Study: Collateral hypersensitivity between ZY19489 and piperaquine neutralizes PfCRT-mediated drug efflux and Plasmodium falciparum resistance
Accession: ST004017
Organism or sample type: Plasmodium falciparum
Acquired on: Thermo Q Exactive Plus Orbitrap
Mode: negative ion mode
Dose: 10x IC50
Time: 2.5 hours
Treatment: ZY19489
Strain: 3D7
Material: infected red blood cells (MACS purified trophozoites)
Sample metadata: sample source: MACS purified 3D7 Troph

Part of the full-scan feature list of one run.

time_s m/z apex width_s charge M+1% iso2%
1138 400.309 5.8e4 4 - - -
1139 277.170 1.2e5 5 - - -
1139 346.181 1.0e5 8 - - -
1139 382.309 6.1e4 5 - - -
1139 429.299 2.0e5 6 1 27 -
1139 441.335 1.3e5 6 1 28 -
1139 299.151 5.9e4 5 - - -
1140 424.309 2.4e5 5 1 23 -
1140 255.172 1.6e5 8 - - -
1140 387.324 8.2e4 7 - - -
1140 387.251 6.6e4 40 - - -
1141 303.194 1.4e5 14 - - -
1141 305.050 8.7e4 36 - - -
1141 307.043 7.3e4 40 - - -
1141 309.172 5.8e4 5 - - -
1141 409.345 6.7e4 8 - - -
1141 292.204 5.7e4 5 - - -
1142 360.294 1.6e5 12 1 22 -
1142 318.185 5.9e5 7 1 16 28
1142 269.141 8.8e4 8 - - -
1143 388.234 4.1e5 7 1 18 -
1143 397.309 2.9e5 8 1 25 -
1143 293.188 2.5e5 6 1 17 -
1143 387.237 2.0e5 6 - - -
1143 484.377 9.1e4 7 - - -
1143 384.196 9.1e4 7 - - -
1143 388.247 7.7e4 10 - - -
1143 301.186 7.4e4 23 - - -
1143 565.424 7.3e4 4 - - -
1143 310.276 7.0e4 8 - - -
1143 363.207 6.3e4 17 - - -
1143 393.241 6.1e4 58 - - -
1143 283.156 6.0e4 6 - - -
1144 357.241 5.6e5 13 1 21 -
1144 340.287 9.4e4 11 - - -
1144 357.314 7.5e4 15 - - -
1144 426.324 7.1e4 14 - - -
1144 298.167 1.6e5 13 - - -
1144 262.146 1.1e5 6 - - -
1144 309.183 9.0e4 7 - - -
1144 329.177 6.1e4 4 - - -
1145 327.230 3.7e5 11 1 20 -
1145 415.356 1.5e5 6 1 24 -
1145 376.235 1.3e5 7 - - -
1145 315.182 8.0e4 6 - - -
1145 349.191 7.6e4 34 - - -
1145 414.299 6.5e4 15 - - -
1145 335.171 6.3e4 11 - - -
1145 366.303 4.2e5 5 1 21 -
1145 251.214 2.9e5 5 1 17 -
1145 352.191 1.2e5 6 - - -
1145 304.214 1.0e5 6 - - -
1145 461.184 8.0e4 9 - - -
1145 288.175 6.4e4 7 - - -
1145 297.148 6.2e4 4 - - -
1146 445.189 4.4e5 5 1 24 -
1146 291.186 3.1e5 14 1 15 33
1146 361.228 1.1e5 17 - - -
1147 308.261 2.2e5 6 1 24 -
1147 304.170 2.1e5 10 1 17 33
1147 267.172 1.2e5 10 - - -
1147 525.393 1.1e5 6 - - -
1147 267.209 9.4e4 15 - - -
1147 487.257 9.3e4 5 - - -
1147 255.209 2.6e5 15 1 17 -
1147 467.162 1.3e5 5 - - -
1147 511.377 1.1e5 8 - - -
1147 483.346 7.8e4 17 - - -
1147 440.124 6.8e4 5 - - -
1147 540.403 6.0e4 5 - - -
1148 485.361 5.9e5 4 1 25 -
1148 338.271 4.5e5 6 1 22 -
1148 278.154 2.9e5 6 1 14 36
1148 469.330 2.7e5 5 1 28 -
1148 324.180 2.6e5 5 - - -
1148 308.188 1.9e5 25 - - -
1148 338.166 1.5e5 6 - - -
1148 498.393 7.3e4 6 - - -
1148 490.265 6.6e4 5 - - -
1148 362.231 5.9e4 6 - - -
1148 347.206 4.1e5 7 1 14 28
1148 541.388 8.8e4 5 - - -
1148 471.262 7.7e4 5 - - -
1149 368.318 6.2e5 5 1 22 -
1149 553.388 4.8e5 4 1 38 -
1149 250.218 1.8e5 5 - - -
1149 539.372 7.1e4 16 - - -
1149 524.408 6.8e4 5 - - -
1149 400.235 6.2e4 10 - - -
1149 416.228 5.5e5 6 1 18 -
1149 372.221 4.9e5 5 1 15 -
1149 537.356 1.4e5 6 1 28 -
1149 271.204 1.3e5 20 - - -
1149 371.225 1.1e5 5 - - -
1149 542.419 9.7e4 6 - - -
1149 935.229 8.1e4 7 1 64 -
1149 335.199 7.4e4 14 - - -
1149 566.419 7.2e4 6 - - -
1149 297.172 6.2e4 19 - - -
1149 610.446 6.0e4 5 - - -
1149 319.198 5.9e4 6 - - -
1150 346.180 2.8e5 6 1 19 33
1150 415.232 2.7e5 5 1 13 36
1150 406.192 2.0e5 5 - - -
1150 392.207 1.8e5 5 - - -
1150 317.201 1.7e5 8 - - -
1150 621.415 1.5e5 4 1 42 -
1150 356.282 8.0e4 6 - - -
1150 290.154 7.3e4 5 - - -
1150 591.404 5.7e4 5 - - -
1151 305.202 1.3e5 5 - - -
1151 367.225 8.3e4 43 - - -
1151 327.266 5.8e4 6 - - -
1151 269.224 5.8e4 5 - - -
1151 318.193 5.8e4 5 - - -
1151 479.387 5.6e4 5 - - -
1151 294.172 4.9e5 8 1 18 -
1151 434.312 1.1e5 5 - - -
1151 526.460 1.1e5 9 - - -
1151 433.315 6.1e4 3 - - -
1152 411.240 3.2e5 5 1 23 -
1152 389.246 1.1e5 8 - - -
1152 313.167 9.7e4 5 - - -
1152 319.217 5.8e5 5 1 16 32
1152 365.246 3.3e5 8 1 21 -
1152 346.261 2.9e5 6 1 20 18
1152 357.233 6.3e4 6 - - -
1153 373.313 2.6e5 5 1 18 86
1153 395.329 2.4e5 6 1 22 -
1153 408.280 1.7e5 5 - - -
1153 418.317 1.3e5 6 - - -
1153 394.295 1.0e5 6 - - -
1153 295.156 7.6e4 9 - - -
1153 322.217 7.1e4 10 - - -
1154 362.256 1.2e5 7 - - -
1154 340.306 6.6e4 7 - - -
1154 292.157 6.0e4 41 - - -
1154 323.199 5.9e4 40 - - -
1154 386.312 5.8e4 9 - - -
1154 652.602 5.8e4 3 - - -
1154 332.245 3.2e5 5 1 18 -
1154 281.177 2.4e5 8 1 20 -
1154 309.256 2.4e5 5 - - -
1154 380.209 1.6e5 7 - - -
1154 391.275 1.3e5 8 - - -
1154 341.198 9.2e4 6 - - -
1154 541.460 8.7e4 5 - - -
1155 264.138 3.3e5 5 1 12 33
1155 384.313 9.7e4 7 - - -
1155 350.175 8.7e4 6 - - -
1155 481.403 6.6e4 6 - - -
1155 416.323 5.8e4 16 - - -
1155 353.210 5.6e4 35 - - -
1155 335.170 5.6e4 4 - - -
1155 385.309 2.4e5 13 - - -
1155 579.513 1.4e5 4 - - -
1155 385.236 1.0e5 39 - - -
1155 382.309 6.6e4 5 - - -
1155 593.492 6.3e4 2 - - -
1155 296.224 6.2e4 21 - - -
1156 339.230 6.1e5 6 1 20 -
1156 353.282 4.1e5 8 1 24 -
1156 330.185 3.4e5 5 1 19 53
1156 359.212 2.3e5 10 1 25 38
1156 493.366 1.8e5 6 1 27 -
1156 375.207 1.6e5 6 - - -
1156 360.202 1.5e5 7 - - -
1156 521.398 1.2e5 4 - - -
1156 408.313 1.1e5 5 - - -
1156 283.204 9.6e4 19 - - -
1156 359.206 7.2e4 5 - - -
1156 269.140 6.9e4 8 - - -
1156 260.143 6.2e4 5 - - -
1156 381.314 6.2e4 16 - - -
1156 336.303 5.7e4 4 - - -
1156 535.377 5.6e4 3 - - -
1156 412.272 5.7e5 7 1 24 -
1156 323.235 3.1e5 12 1 22 -
1156 275.187 1.2e5 9 - - -
1156 537.393 1.1e5 5 - - -
1156 798.726 9.6e4 10 2 91 -
1156 377.204 6.0e4 3 - - -
1156 578.419 5.9e4 4 - - -
1156 402.251 5.8e4 9 - - -
1156 387.305 5.6e4 11 - - -
1157 509.397 2.1e5 4 1 28 -
1157 471.345 9.3e4 6 - - -
1157 406.244 7.6e4 8 - - -
1157 521.361 7.2e4 6 - - -
1157 279.172 7.0e4 8 - - -
1157 467.351 6.9e4 21 - - -
1157 267.161 6.4e4 14 - - -
1157 317.173 6.0e4 11 - - -
1157 293.165 6.0e4 5 - - -
1158 283.212 4.3e5 6 - - -
1158 304.157 7.2e4 10 - - -
1158 791.718 6.2e4 8 2 87 -
1158 402.008 5.1e5 5 - - -
1158 316.250 3.7e5 5 1 16 -
1158 314.235 3.2e5 9 1 23 -
1158 352.191 2.7e5 6 1 22 35
1158 391.979 2.6e5 5 - - -
1158 320.201 2.3e5 15 - - -
1158 288.219 2.1e5 6 - - -
1158 460.031 1.5e5 4 - - -
1158 333.196 1.4e5 14 - - -
1158 388.227 1.3e5 9 - - -
1158 426.324 1.3e5 7 - - -
1158 375.251 1.2e5 7 - - -
1158 393.976 8.3e4 3 - - -
1158 435.986 8.1e4 4 - - -
1158 322.198 7.4e4 16 - - -
1158 333.256 7.3e4 11 - - -
1158 446.015 5.9e4 3 - - -
1159 380.246 5.3e5 6 - - -
1159 316.170 2.7e5 13 - - -
1159 407.257 2.6e5 6 1 24 -
1159 376.235 2.4e5 6 1 23 -
1159 332.272 1.3e5 6 - - -
1159 343.225 1.2e5 48 - - -
1159 351.230 1.0e5 70 - - -
1159 318.167 9.7e4 11 - - -
1159 303.230 8.3e4 5 - - -
1159 526.388 7.3e4 11 - - -
1159 563.408 6.6e4 4 - - -
1159 345.241 3.1e5 11 1 19 -
1159 279.209 2.9e5 8 1 18 -
1159 390.213 8.6e4 6 - - -
1159 390.249 7.3e4 19 - - -
1159 253.145 6.1e4 9 - - -
1159 336.177 6.0e4 6 - - -
1160 355.225 5.5e5 11 1 18 -
1160 286.203 4.8e5 30 1 16 -
1160 315.266 3.7e5 6 1 20 -
1160 333.178 2.6e5 9 - - -
1160 311.976 1.3e5 5 - - -
1160 579.404 7.6e4 12 - - -
1160 399.202 7.4e4 5 - - -
1160 324.196 7.1e4 5 - - -
1160 525.356 6.1e4 11 - - -
1160 402.213 5.8e5 5 1 16 -
1160 373.264 4.1e5 6 1 27 35
1160 401.216 2.7e5 5 - - -
1160 318.230 2.2e5 12 1 18 -
1160 372.240 1.9e5 23 - - -
1160 285.219 1.7e5 31 - - -
1160 329.154 1.3e5 5 - - -
1160 596.430 9.6e4 6 - - -
1160 378.191 9.4e4 5 - - -
1160 501.241 8.0e4 5 - - -
1160 367.233 7.0e4 13 - - -
1160 592.398 7.0e4 3 - - -
1160 593.383 6.4e4 2 - - -
1160 266.165 6.2e4 3 - - -
1160 595.399 6.0e4 3 - - -
1160 280.229 5.7e4 4 - - -
1161 309.172 3.8e5 5 1 18 -
1161 251.177 1.4e5 6 - - -
1161 315.194 1.3e5 10 - - -
1161 331.233 1.1e5 7 - - -
1161 358.205 8.6e4 5 - - -
1161 388.246 5.6e4 5 - - -
1162 362.218 2.1e5 6 - - -
1162 372.221 1.9e5 6 - - -
1162 361.221 9.5e4 6 - - -
1162 484.377 6.4e4 15 - - -
1162 366.230 3.0e5 37 - - -
1162 345.196 2.3e5 6 1 38 30
1162 416.228 2.1e5 6 - - -
1162 381.241 1.4e5 38 - - -
1162 413.340 1.4e5 8 - - -
1162 415.232 9.7e4 6 - - -
1162 406.192 8.6e4 5 - - -
1162 258.208 8.5e4 12 - - -
1162 337.215 7.9e4 55 - - -
1162 455.387 7.5e4 16 - - -
1162 306.186 7.3e4 6 - - -
1162 392.207 7.3e4 7 - - -
1162 318.193 7.0e4 3 - - -
1162 481.366 6.8e4 12 - - -
1162 368.209 6.7e4 51 - - -
1163 423.324 2.9e5 11 1 28 -
1163 373.313 2.8e5 9 1 21 89
1163 418.317 2.4e5 10 1 23 -
1163 313.251 2.2e5 6 - - -
1163 350.235 2.0e5 9 - - -
1163 408.280 1.8e5 8 - - -
1163 417.320 1.3e5 9 - - -
1163 622.519 8.4e4 3 - - -
1163 255.172 6.4e4 12 - - -
1163 645.462 6.1e4 3 - - -
1163 309.220 5.8e5 7 1 19 -
1163 346.225 1.7e5 17 - - -
1163 394.295 1.5e5 9 - - -
1164 458.275 1.9e5 6 - - -
1164 347.212 1.4e5 12 - - -
1164 661.566 8.0e4 3 - - -
1164 659.478 6.0e4 3 - - -
1165 459.271 3.9e5 5 1 19 -
1165 349.227 3.2e5 11 - - -
1165 702.520 1.8e5 4 1 58 -
1165 575.420 1.4e5 6 - - -
1165 411.263 1.4e5 5 - - -
1165 697.541 1.3e5 4 1 46 -
1165 351.225 1.2e5 6 - - -
1165 480.218 9.4e4 4 - - -
1165 337.287 8.1e4 16 - - -
1165 357.249 7.9e4 12 - - -
1165 524.231 7.5e4 5 - - -
1165 389.223 6.8e4 17 - - -
1165 369.248 6.5e4 34 - - -
1165 313.167 6.4e4 3 - - -
1165 394.272 6.0e4 4 - - -
1165 435.250 6.0e4 3 - - -
1165 307.240 5.6e4 7 - - -
1165 439.356 2.7e5 7 1 31 -
1165 268.229 1.7e5 5 - - -
1165 510.393 7.4e4 7 - - -
1165 482.283 6.8e4 3 - - -
1165 400.255 6.5e4 5 - - -
1165 724.409 6.1e4 2 - - -
1165 309.183 5.9e4 4 - - -
1166 726.498 2.6e5 5 1 51 -
1166 448.327 1.6e5 6 - - -
1166 636.461 1.1e5 4 - - -
1166 290.177 1.0e5 10 - - -
1166 501.251 8.6e4 5 - - -
1166 767.452 5.8e4 2 - - -
1166 640.352 2.0e5 5 1 41 -
1166 596.539 1.7e5 5 1 33 -
1166 690.367 9.6e4 3 - - -
1166 427.355 9.2e4 18 - - -
1166 447.331 7.7e4 5 - - -
1166 344.259 7.4e4 4 - - -
1166 414.299 7.3e4 9 - - -
1166 623.441 6.8e4 2 - - -
1166 559.377 5.8e4 2 - - -
1167 449.175 5.1e5 6 1 25 31
1167 329.209 2.7e5 6 - - -
1167 283.240 2.5e5 9 1 22 -
1167 509.361 1.6e5 6 - - -
1167 322.276 1.3e5 6 - - -
1167 401.267 1.2e5 15 - - -
1167 496.341 1.0e5 6 - - -
1167 404.270 8.4e4 9 - - -
1167 346.240 7.6e4 5 - - -
1167 668.383 7.3e4 3 - - -
1167 363.207 7.2e4 9 - - -
1167 582.487 7.1e4 4 - - -
1167 555.298 6.4e4 3 - - -
1167 332.201 6.1e4 7 - - -
1167 297.219 4.8e5 25 1 19 -
1167 362.256 1.1e5 6 - - -
1167 348.196 9.3e4 16 - - -
1168 368.293 2.8e5 6 1 20 -
1168 479.387 1.3e5 6 - - -
1168 293.225 7.7e4 7 - - -
1168 330.249 7.2e4 8 - - -
1168 406.225 7.0e4 7 - - -
1168 277.145 6.9e4 7 - - -
1168 278.213 6.9e4 17 - - -
1168 322.217 6.7e4 7 - - -
1168 485.234 6.3e4 3 - - -
1168 332.224 6.2e4 16 - - -
1168 452.387 6.2e4 5 - - -
1169 316.250 5.4e5 5 1 19 -
1169 303.230 4.9e5 5 1 17 -
1169 293.188 3.0e5 6 - - -
1169 333.220 2.2e5 6 - - -
1169 415.283 1.6e5 29 - - -
1169 318.172 1.2e5 8 - - -
1169 391.239 1.1e5 6 - - -
1169 256.229 1.0e5 5 - - -
1169 400.291 1.0e5 30 - - -
1169 493.366 9.3e4 7 - - -
1169 579.513 8.5e4 4 - - -
1169 371.329 7.8e4 6 - - -
1169 386.212 6.5e4 6 - - -
1169 385.228 6.4e4 5 - - -
1169 279.172 6.4e4 4 - - -
1169 465.299 5.9e4 10 - - -
1169 302.190 4.9e5 5 - - -
1169 304.187 1.7e5 5 - - -
1169 302.235 1.6e5 7 - - -
1169 403.191 1.3e5 5 - - -
1169 292.206 1.2e5 5 - - -
1169 753.259 1.1e5 5 - - -
1169 299.271 1.1e5 7 - - -
1169 379.225 8.8e4 8 - - -
1169 279.185 6.3e4 2 - - -
1169 416.278 5.9e4 3 - - -
1170 359.293 4.5e5 6 1 21 -
1170 395.329 2.7e5 6 1 24 -
1170 317.225 1.6e5 5 - - -
1170 320.209 1.5e5 6 - - -
1170 351.207 7.3e4 21 - - -
1170 409.309 5.8e4 6 - - -
1170 271.212 5.7e4 3 - - -
1170 398.275 5.7e4 6 - - -
1170 449.152 5.6e5 5 1 23 -
